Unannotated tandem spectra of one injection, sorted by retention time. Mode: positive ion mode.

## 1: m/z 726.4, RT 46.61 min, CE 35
strong (>30%): 609.3
medium (5-30%): 707.7 560.6 608.3 638.3 562.4 709.4 424.4
weak (<5%): 699.6 640.2 523.5 610.7 411.5 612.7

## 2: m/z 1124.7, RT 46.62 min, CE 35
strong (>30%): 1066.6 1065.6
medium (5-30%): 1106.7 1105.7 995.6
weak (<5%): 994.6 1038.6 1096.7 1095.8 1037.6 864.6 863.5

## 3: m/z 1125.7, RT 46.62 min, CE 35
strong (>30%): 1067.6 1066.6
medium (5-30%): 1107.6 1106.6 995.6 996.7
weak (<5%): 1097.6 1096.7 1038.8 1039.7 864.6

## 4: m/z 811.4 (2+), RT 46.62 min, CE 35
strong (>30%): 736.6 680.1
medium (5-30%): 737.5 1164.6 666.1 1165.5 788.6 787.9 1065.5 793.2 681.0 722.3 723.1 1222.6

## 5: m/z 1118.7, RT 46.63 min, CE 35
strong (>30%): 1091.8 990.9 1072.7 962.4 914.7 1020.9 748.5 1089.6 972.7 1008.2 1013.6 1006.0
medium (5-30%): 1091.0 954.4

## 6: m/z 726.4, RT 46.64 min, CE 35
strong (>30%): 609.3 608.3
medium (5-30%): 613.4
weak (<5%): 585.5 576.1 385.2 666.6 711.9 612.3 587.5 409.3 679.6 322.2 372.2

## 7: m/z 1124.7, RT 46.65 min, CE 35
strong (>30%): 1066.6 1065.6
medium (5-30%): 1106.6 1105.7 995.6 994.5
weak (<5%): 1038.7 1096.6 1037.7 863.4 899.5 1095.5

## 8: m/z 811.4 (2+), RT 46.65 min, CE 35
strong (>30%): 737.0 736.3 679.9 680.5
medium (5-30%): 1164.5 666.1 722.6 788.6 1165.6 787.9 793.6 1221.5 1065.5 801.8

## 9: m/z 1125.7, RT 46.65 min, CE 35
strong (>30%): 1066.7 1067.7
medium (5-30%): 1106.6 1107.7 1066.0 995.7 996.6
weak (<5%): 1096.6 1038.7 1039.8 1097.7 864.5 899.6

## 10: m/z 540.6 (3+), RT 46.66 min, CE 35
strong (>30%): 522.8 513.1 498.9 497.3 523.5 382.1 496.5 357.2 440.0 508.4 217.1 438.2 494.1 609.4

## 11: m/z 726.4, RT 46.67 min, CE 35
strong (>30%): 609.1
medium (5-30%): 608.2 521.7 650.0 707.8 627.3 514.2 640.7 502.4
weak (<5%): 628.4 495.7 369.3 625.3 425.1

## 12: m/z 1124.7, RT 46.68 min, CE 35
strong (>30%): 1065.7 1066.6
medium (5-30%): 1106.7 1105.7 995.6 994.7
weak (<5%): 1038.7 1096.7 1095.7 1037.6

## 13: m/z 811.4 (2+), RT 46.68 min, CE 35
strong (>30%): 736.6 680.1
medium (5-30%): 737.4 788.1 1164.6 681.0 1165.6 666.6 723.1 793.2 1065.5 794.0 665.8 801.8

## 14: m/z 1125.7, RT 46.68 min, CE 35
strong (>30%): 1066.6 1067.6
medium (5-30%): 1106.7 1107.7 1065.8 995.6
weak (<5%): 996.7 1038.6 1096.7 1097.6 1039.6 865.6 864.5 899.5

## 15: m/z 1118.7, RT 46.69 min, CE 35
strong (>30%): 1075.5 1101.0 1091.8 765.2 962.6
medium (5-30%): 1008.1 895.9 944.2 736.6 757.2 647.2 829.6 1047.8 787.1

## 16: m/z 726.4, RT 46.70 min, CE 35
strong (>30%): 609.3 608.3
medium (5-30%): 414.4 597.7 653.2 623.2 529.6 621.0 352.6 321.1 383.4 685.2 645.2 585.1

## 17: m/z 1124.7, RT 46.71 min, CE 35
strong (>30%): 1066.7 1065.7
medium (5-30%): 1106.6 1105.7 995.7 994.6
weak (<5%): 1096.6 1038.7 1037.7 1095.7

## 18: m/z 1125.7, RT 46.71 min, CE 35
strong (>30%): 1066.6 1067.6
medium (5-30%): 1106.7 1107.7 995.6
weak (<5%): 996.7 1096.7 1039.6 1038.7 1097.6 864.6

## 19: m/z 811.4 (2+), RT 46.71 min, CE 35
strong (>30%): 736.6 680.1
medium (5-30%): 737.5 788.2 1164.6 666.1 1165.6 681.1 723.1 793.2 1065.4 1221.5 722.4 794.0

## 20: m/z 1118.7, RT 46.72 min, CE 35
strong (>30%): 962.7 602.3 1008.4 877.1 1022.7 1091.7 833.6 893.9 722.9
medium (5-30%): 668.5 677.3 791.5 990.1 1101.7

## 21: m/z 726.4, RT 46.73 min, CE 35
strong (>30%): 609.4 608.4
medium (5-30%): 627.7 572.7 679.1 708.4
weak (<5%): 684.3 707.7 471.7 423.4 458.7 642.0 460.4 391.1

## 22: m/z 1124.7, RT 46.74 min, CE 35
strong (>30%): 1066.7 1065.7
medium (5-30%): 1106.7 1105.7 995.7 994.6
weak (<5%): 1038.7 1037.7 1096.7 1095.6 863.6 864.6

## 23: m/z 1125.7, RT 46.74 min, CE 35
strong (>30%): 1066.6 1067.6
medium (5-30%): 1106.6 1107.6 995.6 996.7
weak (<5%): 1096.7 1039.7 1097.8 1038.8 864.5

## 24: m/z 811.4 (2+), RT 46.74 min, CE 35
strong (>30%): 737.0 736.3 680.1
medium (5-30%): 788.1 1164.5 666.1 1165.6 722.7 681.0 1221.6 801.7 794.0 1065.5 1222.5

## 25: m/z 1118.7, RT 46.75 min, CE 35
strong (>30%): 1091.6 962.7 639.5
medium (5-30%): 920.5 723.1 727.7 736.5 912.8 914.7 909.8 1025.3 881.3 1008.7 896.6

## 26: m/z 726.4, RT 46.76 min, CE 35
strong (>30%): 609.4
medium (5-30%): 608.0 709.2 611.3 707.4 600.2 581.8 708.2 685.5 442.2 612.7 691.5 357.6 684.6

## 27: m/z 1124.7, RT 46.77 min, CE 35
strong (>30%): 1065.7 1066.6
medium (5-30%): 1106.7 1105.7 995.7 994.6
weak (<5%): 1038.7 1095.8 1096.7 1037.6 864.5 863.6 1067.5

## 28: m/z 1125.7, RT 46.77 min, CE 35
strong (>30%): 1066.6 1067.6
medium (5-30%): 1107.7 1106.6 995.7 996.6
weak (<5%): 1097.7 1039.6 1038.7 995.0 1096.7 864.5

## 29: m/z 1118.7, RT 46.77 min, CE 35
strong (>30%): 586.5 895.5 1075.6 731.7 513.1 1091.9 962.3 905.9 781.5 1090.5 491.4
medium (5-30%): 1087.8 763.4 588.7

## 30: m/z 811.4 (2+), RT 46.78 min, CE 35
strong (>30%): 737.0 680.1 736.4
medium (5-30%): 788.1 1164.6 666.1 722.6 1165.6 681.1 793.2 1065.4 728.0 1221.6 1166.5

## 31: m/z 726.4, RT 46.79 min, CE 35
strong (>30%): 609.2 608.2
medium (5-30%): 601.7 612.4 627.5 561.5 442.6 371.6
weak (<5%): 452.2 385.1 417.6 707.7 512.6 325.0

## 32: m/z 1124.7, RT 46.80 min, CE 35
strong (>30%): 1065.7 1066.6
medium (5-30%): 1105.7 1106.7 994.6 995.6
weak (<5%): 1037.7 1095.7 1038.7 1096.7 863.6 898.5

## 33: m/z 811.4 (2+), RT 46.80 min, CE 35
strong (>30%): 736.6 680.1
medium (5-30%): 737.5 788.2 1164.5 666.1 1165.5 722.6 680.9 1065.4 793.2 1221.5 801.8
weak (<5%): 1222.6

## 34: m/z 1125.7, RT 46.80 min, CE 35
strong (>30%): 1067.7 1066.7
medium (5-30%): 1107.7 1106.6 1066.0 995.6 996.6 1038.7
weak (<5%): 1097.7 1096.6 1039.7 864.5

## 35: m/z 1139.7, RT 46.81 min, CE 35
strong (>30%): 1081.6 1121.6
weak (<5%): 1010.7 1053.6 1111.7

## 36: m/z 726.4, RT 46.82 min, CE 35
strong (>30%): 609.2
medium (5-30%): 707.4 678.9 708.8 685.3
weak (<5%): 275.3 457.2 459.3 443.7 351.0 545.5 607.2 698.6 385.4

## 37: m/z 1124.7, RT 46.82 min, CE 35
strong (>30%): 1066.6 1065.6
medium (5-30%): 1106.7 1105.7 994.6 995.6
weak (<5%): 1038.7 1037.7 1096.7 863.6 1095.6 864.6 949.6

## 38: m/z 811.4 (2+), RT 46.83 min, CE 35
strong (>30%): 736.6 680.2
medium (5-30%): 737.6 788.2 1165.6 1164.5 723.0 666.6 680.9 1065.5 665.9 1222.6 1066.5 788.9

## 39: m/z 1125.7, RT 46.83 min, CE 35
strong (>30%): 1066.6 1067.6
medium (5-30%): 1106.6 1107.6 1065.7 995.7 996.6
weak (<5%): 1038.7 1097.6 1096.6 1039.7 864.5

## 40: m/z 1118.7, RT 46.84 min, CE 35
strong (>30%): 1008.8 668.5 895.2 749.4 962.7 1100.8 948.7 1027.5 1075.5 787.7
medium (5-30%): 1091.6 880.7 956.9 1103.1

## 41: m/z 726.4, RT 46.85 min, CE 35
strong (>30%): 609.3
medium (5-30%): 608.3 574.3 708.4 707.5 446.6 315.0 657.2 640.6 475.5 514.5
weak (<5%): 335.1 511.4 497.1

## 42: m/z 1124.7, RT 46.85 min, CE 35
strong (>30%): 1066.7 1065.7
medium (5-30%): 1106.7 1105.7 995.7 994.6
weak (<5%): 1038.6 1096.8 1095.7

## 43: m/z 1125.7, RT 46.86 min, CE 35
strong (>30%): 1066.8 1067.6
medium (5-30%): 1106.7 1107.7 1066.1 995.7 996.6
weak (<5%): 1096.7 1038.7 1097.7 1039.7 864.5 899.6

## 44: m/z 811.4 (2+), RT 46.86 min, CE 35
strong (>30%): 736.6
medium (5-30%): 679.9 680.6 737.5 1164.5 788.5 666.1 722.7 1165.6 787.8 1065.5 793.1 728.1 793.8

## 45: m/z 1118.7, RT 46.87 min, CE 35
strong (>30%): 1091.8 925.5 602.5
medium (5-30%): 745.5 877.9 887.7 956.3 861.5 971.6 1009.0 1006.5 962.9 779.8 1062.9

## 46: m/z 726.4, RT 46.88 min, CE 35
strong (>30%): 609.3
medium (5-30%): 707.5 419.4 708.6 635.4 608.3 691.6 464.5
weak (<5%): 597.4 375.5 433.9 341.2 527.8 665.5

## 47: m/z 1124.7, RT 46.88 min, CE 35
strong (>30%): 1066.6 1065.7
medium (5-30%): 1106.7 1105.6 994.6 995.6
weak (<5%): 1096.7 1038.6 1095.7 1037.6 863.5

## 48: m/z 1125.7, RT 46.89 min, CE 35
strong (>30%): 1066.6 1067.6
medium (5-30%): 1106.6 1107.7 995.6
weak (<5%): 1096.6 1038.6 996.6 1039.6

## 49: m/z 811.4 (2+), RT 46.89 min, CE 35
strong (>30%): 737.0 736.3 680.1
medium (5-30%): 1164.7 788.1 681.0 1165.6 723.1 666.5 793.2 722.4 665.8 788.9 1222.6

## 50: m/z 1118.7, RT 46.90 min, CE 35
strong (>30%): 1091.7
medium (5-30%): 554.6 847.8 797.4 880.6 763.3 1101.3 768.7 959.1 845.4 701.3 910.8 1090.0 664.4

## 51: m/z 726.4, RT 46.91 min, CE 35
strong (>30%): 609.4 608.6
medium (5-30%): 529.3 707.6 708.5 511.3 353.1 580.6 461.1 489.5 606.0 627.3 645.3
weak (<5%): 570.7

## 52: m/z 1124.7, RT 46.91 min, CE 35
strong (>30%): 1066.7 1065.7
medium (5-30%): 1106.6 1105.6 995.6 994.6
weak (<5%): 1038.6 1096.7 1037.7 1095.6 864.6 863.5

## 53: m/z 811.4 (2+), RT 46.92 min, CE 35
strong (>30%): 736.6 680.1
medium (5-30%): 788.1 737.5 1164.5 666.1 1165.5 793.7 681.0 723.0 1065.6 1221.6 722.3 994.4

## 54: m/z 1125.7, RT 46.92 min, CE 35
strong (>30%): 1067.6 1066.6
medium (5-30%): 1107.8 1106.7 1065.8 995.6 996.7
weak (<5%): 1039.6 1097.7 1038.7 1096.6 864.6

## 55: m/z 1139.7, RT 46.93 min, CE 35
strong (>30%): 1081.5 1121.6
weak (<5%): 1010.6 1053.6 1111.8

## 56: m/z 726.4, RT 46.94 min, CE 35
strong (>30%): 609.3 708.3
medium (5-30%): 608.3 626.6 635.7 483.2 547.2 572.6 610.5 485.3 413.1 455.4 554.8 291.2

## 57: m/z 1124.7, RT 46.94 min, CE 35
strong (>30%): 1065.7 1066.6
medium (5-30%): 1105.7 1106.6 994.5 995.6
weak (<5%): 1038.7 1095.7 1037.7 1096.7 863.5 1062.8

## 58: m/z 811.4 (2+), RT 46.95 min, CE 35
strong (>30%): 736.6 680.1
medium (5-30%): 737.5 788.1 1164.5 722.6 1165.4 680.9 793.3 666.5 1065.5 665.8 801.7
weak (<5%): 789.0

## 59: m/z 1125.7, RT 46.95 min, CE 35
strong (>30%): 1066.9 1067.7 1107.7
medium (5-30%): 1066.1 1106.6 996.6 995.6
weak (<5%): 1039.8 1097.8 1096.7 1038.9 864.5

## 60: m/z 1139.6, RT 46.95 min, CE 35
strong (>30%): 1081.6 1121.6
weak (<5%): 1010.5 1053.7 1111.7

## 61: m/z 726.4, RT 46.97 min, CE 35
strong (>30%): 609.2
medium (5-30%): 608.3 547.1 529.5 528.8 585.7 708.8 511.3 437.8 383.1 697.7 651.9 471.1 495.4

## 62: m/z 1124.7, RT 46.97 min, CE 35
strong (>30%): 1066.6 1065.7
medium (5-30%): 1106.7 1105.7 994.5 995.6
weak (<5%): 1038.6 1095.7 1096.7 1037.7 863.6

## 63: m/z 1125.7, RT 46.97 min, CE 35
strong (>30%): 1067.6 1066.6
medium (5-30%): 1107.7 1106.8 996.6 995.6
weak (<5%): 1097.7 1039.7 1096.6 1038.7 864.5

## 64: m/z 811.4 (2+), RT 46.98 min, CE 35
strong (>30%): 737.0 680.1 736.4
medium (5-30%): 1165.5 1164.5 788.6 722.7 787.9 666.5 681.0 1221.6 793.2 665.8 1222.6

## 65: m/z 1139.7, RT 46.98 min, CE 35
strong (>30%): 1081.6 1121.6
weak (<5%): 1010.5 1053.7 1111.7

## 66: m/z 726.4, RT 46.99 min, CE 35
strong (>30%): 609.3 608.5 529.4
medium (5-30%): 547.1 511.4 707.6 607.4 515.6 567.8 696.3
weak (<5%): 591.6 401.1 679.2 628.4

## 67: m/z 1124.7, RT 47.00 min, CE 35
strong (>30%): 1066.7 1065.7
medium (5-30%): 1106.8 1105.8 995.6 994.5
weak (<5%): 1038.7 1096.8 1095.6 1067.7

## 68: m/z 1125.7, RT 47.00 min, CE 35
strong (>30%): 1067.7 1066.6
medium (5-30%): 1107.7 1106.7 996.6
weak (<5%): 995.6 1097.8 1039.6 1096.7 1038.7

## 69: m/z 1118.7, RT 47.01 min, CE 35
strong (>30%): 1008.6 1091.8 962.7 910.3 632.5 961.3 786.9 875.5 1047.3 876.6
medium (5-30%): 832.7 764.1 1090.4 964.7

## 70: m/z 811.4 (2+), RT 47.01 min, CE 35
strong (>30%): 736.6 680.1
medium (5-30%): 737.4 1164.5 788.1 722.7 1165.5 666.6 681.0 1065.5 789.0 793.2 794.0 665.8

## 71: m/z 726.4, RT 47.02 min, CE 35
strong (>30%): 609.3
medium (5-30%): 511.4 708.7 529.2 390.9 355.4 691.3 711.4 657.6 319.5
weak (<5%): 607.6 589.8 564.3 601.3

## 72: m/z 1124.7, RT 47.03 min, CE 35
strong (>30%): 1066.7 1065.7
medium (5-30%): 1106.7 1105.6 995.7 994.5
weak (<5%): 1096.7 1038.6 864.5 863.5 1095.6 1037.7

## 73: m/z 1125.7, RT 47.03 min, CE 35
strong (>30%): 1067.6 1066.6
medium (5-30%): 1107.6 1106.6 995.6 996.6
weak (<5%): 1097.8 1039.7 1096.7 1038.7 899.5 1063.7

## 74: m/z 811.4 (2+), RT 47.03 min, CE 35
strong (>30%): 736.6 680.1
medium (5-30%): 737.5 788.2 1165.6 666.1 1164.6 722.8 681.0 789.0 793.2 1222.6 1065.5 1221.6

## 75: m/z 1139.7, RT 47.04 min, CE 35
strong (>30%): 1081.6 1121.7
weak (<5%): 1111.6 1010.5 1053.6

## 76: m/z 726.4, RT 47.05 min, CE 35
strong (>30%): 609.3 608.1
medium (5-30%): 651.9 309.5 691.2 351.3 529.7 421.5 707.8 516.5 487.4 590.6
weak (<5%): 578.2 514.5

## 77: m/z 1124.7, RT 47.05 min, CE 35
strong (>30%): 1066.7 1065.7
medium (5-30%): 1106.7 1105.7 994.7 995.7
weak (<5%): 1096.7 1095.6 1038.7 1062.8 864.6 1037.6

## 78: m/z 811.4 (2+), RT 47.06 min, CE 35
strong (>30%): 736.6 680.0
medium (5-30%): 788.1 1164.5 737.5 666.0 1065.5 681.1 722.4 1165.5 723.2 1221.7 801.7 793.8

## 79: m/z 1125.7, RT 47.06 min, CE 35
strong (>30%): 1067.7 1066.7
medium (5-30%): 1107.8 1106.6 996.7
weak (<5%): 1039.7 1097.7 995.6

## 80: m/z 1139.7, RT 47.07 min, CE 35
strong (>30%): 1081.6 1121.6
weak (<5%): 1010.6 1111.7

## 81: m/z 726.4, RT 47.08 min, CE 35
strong (>30%): 609.3
medium (5-30%): 529.4 608.1 682.6 254.9 461.7 707.8 640.3 410.5 697.5
weak (<5%): 224.0 362.4 589.2 673.2

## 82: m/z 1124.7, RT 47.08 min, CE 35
strong (>30%): 1066.6 1065.7
medium (5-30%): 1106.6 1105.7 994.6 995.6
weak (<5%): 1038.7 1095.6 1037.7 1096.7 863.6 864.5

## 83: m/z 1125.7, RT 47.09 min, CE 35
strong (>30%): 1067.7 1066.7
medium (5-30%): 1107.7 1106.7 1065.9 996.6 995.6
weak (<5%): 1097.6 1039.6 1096.6 1038.7 899.6 865.5 864.5

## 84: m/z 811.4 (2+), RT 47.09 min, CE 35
strong (>30%): 736.7 680.1
medium (5-30%): 737.5 788.2 1165.7 1164.5 681.0 723.1 666.2 793.7 1222.6 1221.6 1065.6 802.0

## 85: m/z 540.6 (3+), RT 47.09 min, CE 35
strong (>30%): 523.6 327.2 496.6 522.8 331.9 526.4 509.3 298.0 584.4 508.1 309.8
medium (5-30%): 233.3 392.3 427.6

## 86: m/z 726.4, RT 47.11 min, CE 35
strong (>30%): 609.3
medium (5-30%): 608.3 658.8 707.8 694.5 415.1
weak (<5%): 485.4 623.1 553.5 615.0 461.3 681.4 366.1 373.2

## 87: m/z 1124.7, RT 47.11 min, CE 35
strong (>30%): 1065.7 1066.6
medium (5-30%): 1106.7 1105.7 994.5 995.6
weak (<5%): 1038.7 1096.7 1095.7 1037.7 864.6 1067.6 863.5

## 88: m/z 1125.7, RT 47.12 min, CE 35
strong (>30%): 1066.6 1067.6
medium (5-30%): 1106.7 1107.7 995.7
weak (<5%): 1096.6 1038.6 996.7 1097.7

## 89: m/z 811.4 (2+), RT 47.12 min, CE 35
strong (>30%): 736.7 680.1
medium (5-30%): 737.6 1164.5 788.1 722.7 1165.6 681.0 666.7 665.8 1065.5 1222.6 1221.6 793.3

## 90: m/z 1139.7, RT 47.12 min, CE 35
strong (>30%): 1081.6 1121.6
weak (<5%): 1010.6 1053.6 1111.5

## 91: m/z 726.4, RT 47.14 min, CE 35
strong (>30%): 609.3 608.3
medium (5-30%): 707.4 652.5 681.7 335.4 597.0 533.9 543.7 680.3 419.5 498.7 529.6 708.0
